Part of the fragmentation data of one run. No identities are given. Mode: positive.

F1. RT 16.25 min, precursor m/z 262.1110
73.048 <37.2%>, 79.085 <5.7%>, 91.058 <50.2%>, 220.796 <9.5%>, 220.818 <5.4%>
221.084 <11.3%>, 239.095 <100.0%>

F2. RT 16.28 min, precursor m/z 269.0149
73.047 <50.4%>, 91.058 <61.7%>, 107.891 <28.9%>, 108.908 <33.5%>, 160.819 <29.9%>
221.883 <86.1%>, 254.962 <41.6%>, 266.998 <100.0%>

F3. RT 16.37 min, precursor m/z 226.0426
50.952 <4.9%>, 108.981 <4.6%>, 174.090 <4.3%>, 224.209 <6.3%>, 226.043 <100.0%>

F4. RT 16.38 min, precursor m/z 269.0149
73.047 <47.4%>, 91.058 <40.8%>, 167.924 <28.4%>, 251.066 <32.6%>, 254.962 <74.2%>
266.998 <100.0%>

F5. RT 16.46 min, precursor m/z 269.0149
91.058 <57.7%>, 220.277 <49.9%>, 254.960 <66.8%>, 266.999 <100.0%>

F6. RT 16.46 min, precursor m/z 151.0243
68.050 <33.4%>, 81.070 <28.2%>, 93.055 <37.6%>, 95.034 <28.0%>, 95.086 <35.3%>
100.025 <26.0%>, 105.070 <31.9%>, 110.071 <31.3%>, 111.080 <67.0%>, 131.954 <100.0%>
151.024 <62.4%>

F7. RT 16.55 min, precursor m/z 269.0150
73.048 <33.1%>, 91.058 <50.4%>, 224.206 <35.9%>, 229.000 <29.2%>, 253.954 <23.7%>
254.963 <53.2%>, 266.999 <100.0%>

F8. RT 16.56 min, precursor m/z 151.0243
91.058 <39.5%>, 95.086 <76.8%>, 109.065 <45.4%>, 109.102 <52.0%>, 142.896 <29.5%>
151.025 <100.0%>

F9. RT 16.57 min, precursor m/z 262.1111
73.047 <38.8%>, 91.058 <65.3%>, 149.988 <4.4%>, 219.780 <11.5%>, 221.084 <7.6%>
239.095 <100.0%>, 239.121 <8.1%>

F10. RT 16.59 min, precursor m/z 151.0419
56.893 <42.0%>, 73.048 <47.8%>, 75.027 <55.5%>, 81.070 <69.9%>, 84.003 <48.3%>
86.039 <38.7%>, 88.906 <43.3%>, 95.086 <95.3%>, 107.086 <48.3%>, 109.065 <96.5%>
109.102 <70.8%>, 123.081 <75.7%>, 136.137 <44.9%>, 151.042 <100.0%>

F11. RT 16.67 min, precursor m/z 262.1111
59.087 <1.8%>, 73.048 <41.8%>, 91.058 <67.1%>, 215.015 <2.0%>, 219.788 <7.7%>
221.085 <9.2%>, 223.064 <3.0%>, 239.095 <100.0%>

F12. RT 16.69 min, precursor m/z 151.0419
61.051 <31.1%>, 67.055 <46.3%>, 81.071 <56.6%>, 93.055 <61.0%>, 95.086 <100.0%>
100.936 <41.1%>, 109.065 <81.1%>, 109.101 <70.9%>, 123.117 <48.1%>, 151.041 <68.8%>

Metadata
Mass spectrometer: Q Exactive HF
Study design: Method validation of native metabolomics, where chymotrypsin is infused post-column to detect protein-small molecule binding. Runs include a cyanobacterial crude extract, blanks, QC and standards or purified compounds tested for binding.
Run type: pooled QC
Data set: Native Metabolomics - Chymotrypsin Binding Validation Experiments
